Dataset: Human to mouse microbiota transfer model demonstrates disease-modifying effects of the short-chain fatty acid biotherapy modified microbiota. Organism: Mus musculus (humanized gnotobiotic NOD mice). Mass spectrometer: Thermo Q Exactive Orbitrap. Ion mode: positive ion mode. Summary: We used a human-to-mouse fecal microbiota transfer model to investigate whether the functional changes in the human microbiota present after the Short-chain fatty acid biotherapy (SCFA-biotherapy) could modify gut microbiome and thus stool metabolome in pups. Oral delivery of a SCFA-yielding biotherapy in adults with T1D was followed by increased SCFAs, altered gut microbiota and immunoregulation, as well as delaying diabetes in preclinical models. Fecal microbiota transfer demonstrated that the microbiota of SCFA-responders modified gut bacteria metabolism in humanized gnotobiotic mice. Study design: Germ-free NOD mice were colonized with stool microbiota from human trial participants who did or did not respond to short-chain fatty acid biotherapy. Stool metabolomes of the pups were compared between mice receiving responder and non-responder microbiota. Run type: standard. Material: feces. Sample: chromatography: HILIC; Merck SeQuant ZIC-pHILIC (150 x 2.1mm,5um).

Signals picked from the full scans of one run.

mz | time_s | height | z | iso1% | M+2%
414.8508 | 714 | 1.6e5 | - | - | -
170.1290 | 714 | 1.4e5 | - | - | -
212.1819 | 714 | 1.0e5 | - | - | -
127.0634 | 715 | 6.1e5 | - | - | -
195.1220 | 715 | 5.7e5 | - | - | -
127.0900 | 715 | 2.5e5 | - | - | -
129.1024 | 715 | 1.2e5 | - | - | -
212.1760 | 716 | 1.7e5 | - | - | -
118.0500 | 716 | 1.5e5 | - | - | -
676.8104 | 716 | 1.1e5 | - | - | -
130.9668 | 717 | 2.6e5 | - | - | -
189.0164 | 717 | 2.3e5 | - | - | -
139.0394 | 717 | 1.8e5 | - | - | -
352.8763 | 717 | 1.5e5 | - | - | -
379.2379 | 717 | 1.4e5 | - | - | -
238.1442 | 717 | 1.3e5 | - | - | -
113.0711 | 717 | 1.3e5 | - | - | -
210.1496 | 717 | 1.1e5 | - | - | -
163.1330 | 717 | 9.9e4 | - | - | -
508.8470 | 718 | 1.7e5 | - | - | -
213.1781 | 718 | 1.4e5 | - | - | -
186.9128 | 718 | 1.2e5 | - | - | -
674.8397 | 718 | 1.2e5 | - | - | -
212.1231 | 719 | 2.9e5 | - | - | -
340.3161 | 719 | 1.7e5 | - | - | -
166.1080 | 719 | 1.4e5 | - | - | -
150.0765 | 719 | 1.3e5 | - | - | -
105.9539 | 719 | 1.2e5 | - | - | -
365.2069 | 720 | 1.3e5 | - | - | -
169.0731 | 720 | 1.0e5 | - | - | -
766.8059 | 720 | 9.0e4 | - | - | -
203.1075 | 721 | 1.2e5 | - | - | -
212.0622 | 722 | 4.5e5 | - | - | -
100.1122 | 722 | 2.7e5 | - | - | -
340.1918 | 722 | 2.5e5 | - | - | -
372.2500 | 722 | 1.2e5 | - | - | -
129.0660 | 722 | 1.1e5 | - | - | -
104.0806 | 723 | 6.6e5 | - | - | -
716.8300 | 723 | 3.8e5 | - | - | -
234.1858 | 723 | 1.8e5 | - | - | -
215.1038 | 723 | 1.0e5 | - | - | -
212.1122 | 724 | 3.4e5 | - | - | -
168.0659 | 724 | 2.6e5 | - | - | -
462.3513 | 724 | 2.0e5 | - | - | -
168.0871 | 724 | 1.6e5 | - | - | -
285.2417 | 724 | 1.6e5 | - | - | -
129.1388 | 724 | 1.0e5 | - | - | -
213.0877 | 725 | 4.8e5 | - | - | -
126.0528 | 725 | 2.0e5 | - | - | -
452.3563 | 725 | 1.4e5 | - | - | -
130.9582 | 725 | 1.0e5 | - | - | -
105.0679 | 726 | 5.4e5 | - | - | -
546.7955 | 726 | 1.8e5 | - | - | -
592.8309 | 726 | 1.2e5 | - | - | -
315.1590 | 726 | 1.0e5 | - | - | -
214.0694 | 727 | 2.5e5 | - | - | -
362.2416 | 727 | 1.5e5 | - | - | -
144.0658 | 727 | 1.4e5 | - | - | -
212.1288 | 728 | 5.2e5 | - | - | -
227.0867 | 728 | 3.2e5 | - | - | -
319.0453 | 728 | 3.0e5 | - | - | -
570.8482 | 728 | 2.7e5 | - | - | -
169.1228 | 728 | 1.6e5 | - | - | -
173.0348 | 728 | 1.5e5 | - | - | -
149.1177 | 728 | 1.1e5 | - | - | -
135.0443 | 728 | 9.9e4 | - | - | -
244.2023 | 728 | 9.9e4 | - | - | -
167.0821 | 728 | 9.1e4 | - | - | -
104.0999 | 729 | 2.8e5 | - | - | -
132.0659 | 729 | 1.3e5 | - | - | -
111.0554 | 729 | 1.0e5 | - | - | -
228.1233 | 729 | 1.0e5 | - | - | -
116.1073 | 729 | 8.9e4 | - | - | -
104.0566 | 729 | 6.9e5 | - | - | -
212.0561 | 729 | 3.3e5 | - | - | -
106.0864 | 729 | 1.2e5 | - | - | -
145.0974 | 729 | 1.1e5 | - | - | -
198.1858 | 729 | 1.0e5 | - | - | -
236.0840 | 729 | 1.0e5 | - | - | -
1030.7770 | 729 | 9.2e4 | - | - | -
124.0760 | 730 | 1.6e5 | - | - | -
158.0968 | 730 | 1.2e5 | - | - | -
676.8115 | 730 | 1.1e5 | - | - | -
189.0759 | 730 | 9.6e4 | - | - | -
104.0843 | 731 | 4.8e5 | - | - | -
442.9020 | 731 | 1.4e5 | - | - | -
472.3789 | 731 | 1.0e5 | - | - | -
822.7953 | 731 | 9.9e4 | - | - | -
158.0817 | 732 | 1.3e5 | - | - | -
128.0821 | 732 | 9.0e4 | - | - | -
146.0814 | 733 | 1.4e5 | - | - | -
136.9501 | 733 | 1.2e5 | - | - | -
252.1081 | 734 | 6.5e5 | - | - | -
339.0117 | 734 | 4.7e5 | - | - | -
217.0712 | 734 | 3.3e5 | - | - | -
171.0657 | 734 | 2.2e5 | - | - | -
212.1169 | 735 | 6.2e5 | - | - | -
212.0790 | 735 | 5.7e5 | - | - | -
257.0634 | 735 | 3.5e5 | - | - | -
283.0669 | 735 | 2.2e5 | - | - | -
252.0483 | 735 | 1.6e5 | - | - | -
213.1780 | 735 | 1.5e5 | - | - | -
343.1544 | 735 | 1.2e5 | - | - | -
1052.7610 | 735 | 1.1e5 | - | - | -
265.1384 | 735 | 9.5e4 | - | - | -
548.8666 | 736 | 4.1e5 | - | - | -
212.0679 | 736 | 3.6e5 | - | - | -
199.0609 | 736 | 2.7e5 | - | - | -
130.0866 | 736 | 2.3e5 | - | - | -
231.1345 | 736 | 1.3e5 | - | - | -
294.8737 | 736 | 1.0e5 | - | - | -
354.8762 | 736 | 9.2e4 | - | - | -
340.3298 | 737 | 1.6e5 | - | - | -
283.0931 | 737 | 1.3e5 | - | - | -
130.1342 | 737 | 1.2e5 | - | - | -
172.1702 | 737 | 1.1e5 | - | - | -
183.0657 | 737 | 1.0e5 | - | - | -
133.1339 | 737 | 9.4e4 | - | - | -
215.1758 | 737 | 9.2e4 | - | - | -
219.1093 | 738 | 5.1e5 | - | - | -
245.1864 | 738 | 4.1e5 | - | - | -
156.0771 | 738 | 1.1e5 | - | - | -
500.8610 | 738 | 1.1e5 | - | - | -
663.8489 | 738 | 9.1e4 | - | - | -
278.2122 | 739 | 1.8e5 | - | - | -
352.2540 | 740 | 2.6e5 | - | - | -
182.0818 | 740 | 1.9e5 | - | - | -
443.1461 | 740 | 1.3e5 | - | - | -
379.2379 | 740 | 1.3e5 | - | - | -
227.1398 | 740 | 1.3e5 | - | - | -
392.2878 | 740 | 1.2e5 | - | - | -
134.0815 | 740 | 1.2e5 | - | - | -
679.5721 | 740 | 1.1e5 | - | - | -
296.9186 | 741 | 7.4e5 | - | - | -
1030.7812 | 741 | 9.6e4 | - | - | -
261.0851 | 742 | 7.0e5 | - | - | -
151.0969 | 742 | 1.2e5 | - | - | -
155.1183 | 742 | 1.2e5 | - | - | -
172.0975 | 742 | 1.1e5 | - | - | -
245.1500 | 742 | 1.1e5 | - | - | -
621.8564 | 742 | 1.0e5 | - | - | -
158.1182 | 742 | 9.1e4 | - | - | -
166.9753 | 743 | 1.7e5 | - | - | -
227.1993 | 743 | 1.4e5 | - | - | -
193.0963 | 743 | 1.3e5 | - | - | -
262.1438 | 743 | 1.2e5 | - | - | -
153.1027 | 743 | 9.9e4 | - | - | -
800.8127 | 744 | 2.7e5 | - | - | -
373.2585 | 744 | 1.5e5 | - | - | -
246.1339 | 744 | 1.5e5 | - | - | -
648.8176 | 744 | 1.2e5 | - | - | -
212.9363 | 745 | 2.7e5 | - | - | -
212.1786 | 745 | 1.7e5 | - | - | -
418.8499 | 745 | 1.3e5 | - | - | -
317.1726 | 745 | 1.3e5 | - | - | -
144.0658 | 745 | 1.2e5 | - | - | -
129.1024 | 745 | 1.1e5 | - | - | -
402.8832 | 746 | 4.6e5 | - | - | -
252.9287 | 746 | 3.8e5 | - | - | -
87.0433 | 746 | 2.7e5 | - | - | -
213.1785 | 746 | 1.8e5 | - | - | -
203.9562 | 746 | 1.6e5 | - | - | -
317.0295 | 747 | 5.0e5 | - | - | -
190.0130 | 747 | 3.6e5 | - | - | -
212.1230 | 747 | 3.6e5 | - | - | -
195.1022 | 747 | 2.3e5 | - | - | -
212.0333 | 747 | 2.1e5 | - | - | -
340.3155 | 747 | 1.5e5 | - | - | -
446.8463 | 747 | 4.4e5 | - | - | -
552.8122 | 747 | 1.6e5 | - | - | -
408.1669 | 748 | 4.6e5 | - | - | -
225.1323 | 748 | 3.9e5 | - | - | -
241.0428 | 748 | 2.3e5 | - | - | -
129.0912 | 748 | 2.1e5 | - | - | -
88.0757 | 749 | 2.5e5 | - | - | -
85.0258 | 750 | 5.0e5 | - | - | -
137.0711 | 750 | 2.4e5 | - | - | -
170.0942 | 750 | 1.9e5 | - | - | -
229.1816 | 750 | 1.9e5 | - | - | -
215.0945 | 751 | 4.4e5 | - | - | -
87.0443 | 751 | 4.2e5 | - | - | -
340.3029 | 751 | 4.2e5 | - | - | -
413.2896 | 751 | 3.3e5 | - | - | -
256.0594 | 751 | 2.4e5 | - | - | -
298.1271 | 751 | 2.2e5 | - | - | -
115.0390 | 751 | 2.1e5 | - | - | -
252.0485 | 751 | 1.7e5 | - | - | -
212.0155 | 752 | 2.0e5 | - | - | -
92.0426 | 752 | 1.3e5 | - | - | -
102.1279 | 753 | 5.8e5 | - | - | -
464.8831 | 753 | 4.1e5 | - | - | -
884.7955 | 753 | 3.0e5 | - | - | -
316.1887 | 753 | 1.9e5 | - | - | -
194.1038 | 753 | 1.5e5 | - | - | -
100.1124 | 754 | 4.7e5 | - | - | -
102.0915 | 754 | 4.1e5 | - | - | -
158.1543 | 754 | 3.6e5 | - | - | -
331.7563 | 754 | 3.2e5 | - | - | -
497.3384 | 754 | 3.0e5 | - | - | -
144.1022 | 754 | 2.5e5 | - | - | -
